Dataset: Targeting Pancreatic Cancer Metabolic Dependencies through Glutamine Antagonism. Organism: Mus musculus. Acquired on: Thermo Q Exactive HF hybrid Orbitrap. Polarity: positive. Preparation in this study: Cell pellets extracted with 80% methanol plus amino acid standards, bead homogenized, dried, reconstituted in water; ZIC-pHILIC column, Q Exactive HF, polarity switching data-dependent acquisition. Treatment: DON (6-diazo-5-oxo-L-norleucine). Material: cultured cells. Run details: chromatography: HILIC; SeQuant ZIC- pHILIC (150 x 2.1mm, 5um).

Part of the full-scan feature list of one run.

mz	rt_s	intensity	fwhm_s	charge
519.8229	1490	1.5e5	15	-
169.9798	1490	1.5e5	26	-
603.8180	1490	1.4e5	20	-
234.9814	1490	1.3e5	20	-
645.8082	1490	1.2e5	15	-
213.0357	1490	1.2e5	27	-
811.8008	1490	1.2e5	18	-
274.9906	1490	1.1e5	18	1
78.1071	1490	8.9e4	20	-
932.7004	1490	8.5e4	23	-
128.8960	1490	8.1e4	24	-
128.8497	1490	7.8e4	20	-
84.9639	1490	7.6e4	13	-
464.8552	1490	7.4e4	24	-
122.0429	1490	7.0e4	25	-
842.8002	1490	6.7e4	11	-
895.7825	1490	6.4e4	11	-
758.8199	1490	6.4e4	20	-
835.7536	1490	6.0e4	18	-
572.8182	1490	5.3e4	14	-
78.0666	1490	5.3e4	18	-
216.9483	1490	4.7e4	10	-
606.2922	1490	4.5e4	18	-
274.7443	1490	4.5e4	24	-
273.5218	1490	3.7e4	19	-
93.8158	1490	3.7e4	9	-
104.0085	1490	3.6e4	34	-
78.0611	1490	3.5e4	22	-
236.0212	1490	3.1e4	11	-
78.0886	1492	2.3e5	11	-
128.6073	1492	2.3e5	25	-
393.8629	1492	2.0e5	13	-
678.7683	1492	1.9e5	16	-
550.8360	1492	1.9e5	19	-
78.1113	1492	1.9e5	11	-
129.3009	1492	1.9e5	31	-
711.7545	1492	1.8e5	15	-
707.8090	1492	1.7e5	20	-
466.8544	1492	1.7e5	18	-
844.7737	1492	1.5e5	19	-
78.0994	1492	1.5e5	9	-
572.8046	1492	1.5e5	20	-
234.8517	1492	1.5e5	21	-
968.7737	1492	1.5e5	20	-
398.8836	1492	1.4e5	25	-
643.8359	1492	1.3e5	17	-
778.8274	1492	1.3e5	22	-
749.7992	1492	1.3e5	20	-
274.8266	1492	1.2e5	22	-
610.8631	1492	1.2e5	22	-
727.8187	1492	1.2e5	18	-
731.7524	1492	1.2e5	17	-
656.7985	1492	1.2e5	16	-
990.7563	1492	1.1e5	18	-
817.7184	1492	1.0e5	13	-
976.6642	1492	1.0e5	15	-
455.8630	1492	9.3e4	16	-
78.1233	1492	9.2e4	17	-
784.7317	1492	9.1e4	17	-
864.7835	1492	9.0e4	18	-
848.7189	1492	8.8e4	13	-
709.7815	1492	8.6e4	14	-
122.0414	1492	8.6e4	21	-
866.7552	1492	8.3e4	19	-
122.0292	1492	8.2e4	23	-
78.0873	1492	7.9e4	26	-
78.1171	1492	7.6e4	16	-
844.7213	1492	7.4e4	18	-
559.8539	1492	7.2e4	23	-
168.9057	1492	6.8e4	16	-
959.7566	1492	6.6e4	13	-
553.3105	1492	6.5e4	17	-
753.7449	1492	6.5e4	17	-
948.7656	1492	6.4e4	13	-
122.0645	1492	6.4e4	21	-
340.7672	1492	6.2e4	24	-
234.7867	1492	6.0e4	22	-
870.2614	1492	5.8e4	28	-
487.9585	1492	5.7e4	23	-
793.7640	1492	5.6e4	15	-
317.9153	1492	5.5e4	15	-
78.0858	1492	5.2e4	29	-
740.7815	1492	4.9e4	22	-
273.8335	1492	4.6e4	30	-
78.0731	1492	4.5e4	26	-
751.7730	1492	4.3e4	10	-
500.3281	1492	3.9e4	11	-
78.1459	1492	3.3e4	31	-
233.8206	1492	3.1e4	13	-
906.7735	1493	2.4e5	20	-
248.9304	1493	2.4e5	25	-
519.8360	1493	2.4e5	18	-
742.7539	1493	2.3e5	19	-
526.8295	1493	2.1e5	22	-
435.8532	1493	2.1e5	18	-
634.8174	1493	2.0e5	15	-
488.1286	1493	2.0e5	13	-
561.8267	1493	1.9e5	15	-
826.7371	1493	1.8e5	19	-
612.8361	1493	1.7e5	22	-
870.7004	1493	1.6e5	19	-
497.8537	1493	1.6e5	22	-
665.8179	1493	1.6e5	18	-
928.7566	1493	1.5e5	16	-
601.8454	1493	1.3e5	18	-
696.8181	1493	1.3e5	15	-
685.8266	1493	1.3e5	16	-
623.8269	1493	1.2e5	19	-
169.9490	1493	1.2e5	34	-
780.8004	1493	1.2e5	18	-
769.8095	1493	1.2e5	20	-
214.0280	1493	1.1e5	21	-
813.7731	1493	1.1e5	15	-
886.7647	1493	1.1e5	9	-
129.2726	1493	1.0e5	8	-
771.7814	1493	1.0e5	11	-
122.0750	1493	9.8e4	7	-
833.7819	1493	9.7e4	20	-
917.7644	1493	9.7e4	9	-
78.0773	1493	9.6e4	15	-
791.7911	1493	8.9e4	12	-
152.9483	1493	8.3e4	23	-
950.7375	1493	8.2e4	18	-
700.7669	1493	8.2e4	15	-
875.7731	1493	8.1e4	17	-
866.7291	1493	7.7e4	13	-
802.7819	1493	7.5e4	19	-
102.9745	1493	7.3e4	21	-
824.7629	1493	6.8e4	18	-
413.8715	1493	6.6e4	19	-
762.7622	1493	6.4e4	13	-
795.7384	1493	6.3e4	13	-
465.8849	1493	6.3e4	19	-
946.7905	1493	5.6e4	17	-
444.8707	1493	5.2e4	13	-
815.7455	1493	4.9e4	22	-
862.8097	1493	4.8e4	28	-
78.0962	1493	4.6e4	22	-
78.1202	1493	4.3e4	29	-
659.2744	1493	4.0e4	13	-
111.0555	1493	4.0e4	45	-
442.8999	1493	3.9e4	15	-
78.0842	1493	3.8e4	30	-
447.3471	1493	3.4e4	15	-
635.3187	1493	3.0e4	18	-
78.1119	1495	2.4e5	16	-
78.1007	1495	2.2e5	12	-
954.6837	1495	1.5e5	19	-
667.7900	1495	1.4e5	16	-
129.4016	1495	1.2e5	32	-
477.8444	1495	1.2e5	21	-
528.8542	1495	1.1e5	19	-
122.0441	1495	1.1e5	21	-
122.0475	1495	1.0e5	20	-
78.1087	1495	9.0e4	16	-
78.0780	1495	9.0e4	26	-
729.7912	1495	8.8e4	18	-
78.1099	1495	8.7e4	23	-
122.0401	1495	8.6e4	30	-
822.7392	1495	8.4e4	14	-
853.7919	1495	8.4e4	15	-
78.1058	1495	8.2e4	29	-
122.0273	1495	8.0e4	26	-
360.8771	1495	8.0e4	19	-
625.8018	1495	7.6e4	14	-
122.0519	1495	7.5e4	22	-
128.9901	1495	7.3e4	15	-
122.0767	1495	7.2e4	27	-
542.3187	1495	6.9e4	18	-
674.8362	1495	6.5e4	19	-
78.0980	1495	6.3e4	19	-
121.9865	1495	5.9e4	22	-
168.9853	1495	5.8e4	31	-
128.9159	1495	5.8e4	28	-
855.7651	1495	5.7e4	18	-
340.9947	1495	5.7e4	25	-
128.7121	1495	5.2e4	31	-
488.3115	1495	5.1e4	29	-
235.0468	1495	4.9e4	26	-
78.1222	1495	4.7e4	22	-
78.1213	1495	4.6e4	28	-
253.0586	1495	4.5e4	37	-
122.0165	1495	4.4e4	24	-
122.0018	1495	4.3e4	31	-
93.8171	1495	4.0e4	21	-
216.9462	1495	4.0e4	29	-
357.9883	1495	3.7e4	34	-
78.0824	1495	3.7e4	30	-
689.7716	1495	3.6e4	18	-
897.7564	1495	3.2e4	11	-
129.0058	1497	2.4e5	13	-
78.0893	1497	2.0e5	7	-
760.7903	1497	1.9e5	24	-
694.8460	1497	1.7e5	21	-
413.8587	1497	1.7e5	22	-
128.9363	1497	1.7e5	17	-
78.0892	1497	1.6e5	15	-
583.8084	1497	1.3e5	20	-
78.1092	1497	1.3e5	7	-
122.0084	1497	1.3e5	24	-
122.0490	1497	1.1e5	10	-
122.0368	1497	9.7e4	21	-
359.2392	1497	8.8e4	14	-
78.1234	1497	8.6e4	16	-
122.0038	1497	8.0e4	24	-
78.1032	1497	7.9e4	31	-
168.9060	1497	5.9e4	15	-
78.0748	1497	5.2e4	26	-
87.3283	1497	4.7e4	27	-
78.0946	1497	4.6e4	30	-
122.0142	1497	4.2e4	26	-
356.8987	1497	3.8e4	15	-
78.0549	1497	3.0e4	31	-
78.1005	1498	2.1e5	6	-
78.1120	1498	1.8e5	8	-
488.1367	1498	1.6e5	19	-
128.6086	1498	1.4e5	10	-
129.2997	1498	1.3e5	22	-
122.0384	1498	1.0e5	30	-
234.9835	1498	9.4e4	18	-
234.8533	1498	9.0e4	14	-
804.7290	1498	7.6e4	22	-
274.8289	1498	7.5e4	10	-
274.9936	1498	7.3e4	30	-
655.8308	1498	7.1e4	22	-
78.0925	1498	6.4e4	27	-
250.8911	1498	5.8e4	20	-
78.1160	1498	5.2e4	27	-
209.9417	1498	4.9e4	26	-
699.7940	1498	4.8e4	22	-
78.0928	1498	4.7e4	11	-
355.8978	1498	3.4e4	18	-
78.0559	1498	3.4e4	23	-
122.0556	1500	1.7e5	20	-
78.1121	1500	1.6e5	10	-
142.9665	1500	1.1e5	26	-
128.9328	1500	8.3e4	30	-
78.1063	1500	6.6e4	31	-
78.1171	1500	5.4e4	10	-
128.9843	1500	4.9e4	13	-
582.3372	1500	4.9e4	26	-
128.9174	1500	4.4e4	14	-
128.5069	1501	1.6e5	33	-
129.4025	1501	1.4e5	31	-
129.0583	1501	8.5e4	27	-
317.9959	1501	7.4e4	37	-
84.9640	1501	5.7e4	9	-
910.7194	1501	5.2e4	20	-
356.8545	1501	3.7e4	14	-
128.9185	1501	3.6e4	15	-
256.0582	1503	2.4e5	47	-
122.0529	1503	1.7e5	8	-
128.9709	1503	1.4e5	30	-
128.9023	1503	7.9e4	4	-
122.0564	1503	6.9e4	11	-
78.1041	1503	6.8e4	23	-
122.0259	1503	6.4e4	28	-
128.9926	1503	5.4e4	10	-
78.1149	1503	5.3e4	30	-
226.9042	1503	4.9e4	28	-
78.0903	1504	1.6e5	13	-
78.0787	1504	5.1e4	8	-
167.9781	1504	4.3e4	12	-
290.8833	1504	4.2e4	16	-
93.8194	1504	3.1e4	9	-
149.0231	1505	4.0e4	9	-
122.0341	1507	1.7e5	8	-
78.1125	1507	1.4e5	8	-
78.0900	1507	1.3e5	6	-
78.1142	1507	8.2e4	31	-
78.1246	1507	5.5e4	28	-
130.1591	1507	5.3e4	6	-
359.2389	1507	3.4e4	9	-
78.1016	1508	1.2e5	8	-
129.2725	1508	1.2e5	6	-
180.9637	1509	4.4e4	21	-
164.9299	1510	5.3e4	36	-
142.9479	1510	4.3e4	9	-
127.0727	1510	3.1e4	29	-
128.9280	1512	1.5e5	6	-
129.0071	1512	1.1e5	9	-
140.9712	1512	5.6e4	16	-
128.9008	1513	9.4e4	15	-
186.9119	1514	3.5e4	9	-
228.0063	1514	3.5e4	54	-
75.1004	1517	6.4e4	85	-
158.1536	1518	3.1e4	23	-
113.1075	1520	1.7e5	82	-
100.1124	1520	5.4e4	76	-
157.1699	1524	1.1e5	60	-
115.1231	1524	3.9e4	79	-
139.1229	1526	1.3e5	45	-
111.0919	1526	1.2e5	67	-
213.0950	1533	4.2e4	26	-
226.9043	1537	3.5e4	20	-
186.9119	1540	4.1e4	20	-
188.1756	1541	1.3e5	180	-
103.9558	1541	6.6e4	7	-
396.8471	1541	6.2e4	13	-
147.9836	1541	4.9e4	190	-
462.8183	1541	3.7e4	10	-
356.8548	1543	1.0e5	11	-
290.8835	1544	2.2e5	12	-
412.8211	1545	3.8e4	10	-
184.9199	1547	1.2e5	15	-
372.8285	1547	6.3e4	8	-
122.0279	1547	3.5e4	18	-
306.8573	1548	1.6e5	10	-
428.7952	1548	3.4e4	10	-
388.8024	1550	6.3e4	8	-
200.8938	1551	9.9e4	16	-
322.8311	1551	9.8e4	13	-
444.7686	1551	3.0e4	10	-
282.8390	1552	2.3e5	14	-
404.7763	1552	4.5e4	14	-
284.8368	1552	3.5e4	14	-
78.9563	1554	2.0e5	53	-
122.0285	1554	3.4e4	13	-
212.0399	1555	3.2e4	16	-
420.7501	1557	4.7e4	36	-
212.1520	1557	3.3e4	25	-
338.8051	1558	9.1e4	40	-
103.9557	1558	7.7e4	17	-
216.8675	1560	1.3e5	39	-
122.0294	1560	3.5e4	15	-
212.1499	1562	3.6e4	23	-
354.7788	1564	9.8e4	28	-
300.8109	1564	6.4e4	33	-
436.7239	1564	5.8e4	26	-
288.0061	1564	3.0e4	29	-
232.0402	1565	6.8e4	31	-
421.1719	1565	5.9e4	63	-
232.8415	1568	6.6e4	24	-
398.7685	1568	3.2e4	30	-
314.7865	1569	1.9e5	21	-
370.7528	1569	5.7e4	22	-
316.7846	1569	5.6e4	21	-
122.0303	1572	3.4e4	11	-
138.9194	1573	6.9e4	43	-
122.0295	1582	3.3e4	14	-
404.7764	1584	3.9e4	17	-
322.8310	1586	8.9e4	17	-
200.8938	1587	1.0e5	19	-
103.9557	1587	6.2e4	14	-
388.8025	1587	4.4e4	14	-
196.8779	1587	3.2e4	18	-
266.8651	1588	1.4e5	17	-
212.0399	1588	4.1e4	12	-
122.0301	1590	3.3e4	8	-
372.8287	1591	3.6e4	17	-
228.1956	1591	2.9e4	106	-
306.8574	1593	7.8e4	15	-
228.0063	1593	3.6e4	36	-
122.0284	1594	3.7e4	11	-
212.1516	1594	3.7e4	28	-
180.9039	1596	5.2e4	31	-
184.9199	1597	7.7e4	31	-
250.8913	1598	1.3e5	28	-
290.8833	1598	8.2e4	28	-
202.8857	1598	3.3e4	32	-
122.0271	1600	3.0e4	7	-
103.9558	1602	6.3e4	14	-
212.1498	1604	4.1e4	17	-
356.8547	1604	2.9e4	28	-
212.0387	1608	4.3e4	25	-
122.0293	1608	3.3e4	13	-
122.0301	1612	3.3e4	10	-
103.9557	1614	7.2e4	7	-
212.1496	1615	3.7e4	11	-
340.8812	1619	3.8e4	87	-
274.9095	1622	9.9e4	107	-
103.9557	1623	6.7e4	10	-
122.0293	1628	3.4e4	17	-
103.9557	1639	6.8e4	14	-
217.1068	1639	2.9e4	133	-
122.0262	1641	3.1e4	5	-
122.0271	1644	3.2e4	15	-
103.9557	1645	6.4e4	10	-
212.0402	1647	4.4e4	5	-
122.0292	1647	3.4e4	10	-
122.0267	1652	3.1e4	11	-
212.0340	1656	7.6e4	120	-
103.9557	1656	6.0e4	7	-
122.0238	1659	3.2e4	17	-
212.0403	1663	3.6e4	15	-
212.1511	1669	4.8e4	62	-
103.9557	1673	6.4e4	17	-
122.0238	1680	3.0e4	10	-
122.0247	1687	3.2e4	15	-
212.0400	1696	4.3e4	10	-
122.0208	1698	3.1e4	10	-
122.0247	1707	3.5e4	16	-
103.9557	1709	8.2e4	10	-
122.0234	1712	3.9e4	7	-
103.9558	1713	7.5e4	5	-
103.9557	1719	8.0e4	19	-
212.1512	1720	6.6e4	23	1
121.9662	1721	1.6e5	26	-
122.0267	1721	4.3e4	5	-
252.0482	1724	5.0e4	22	-
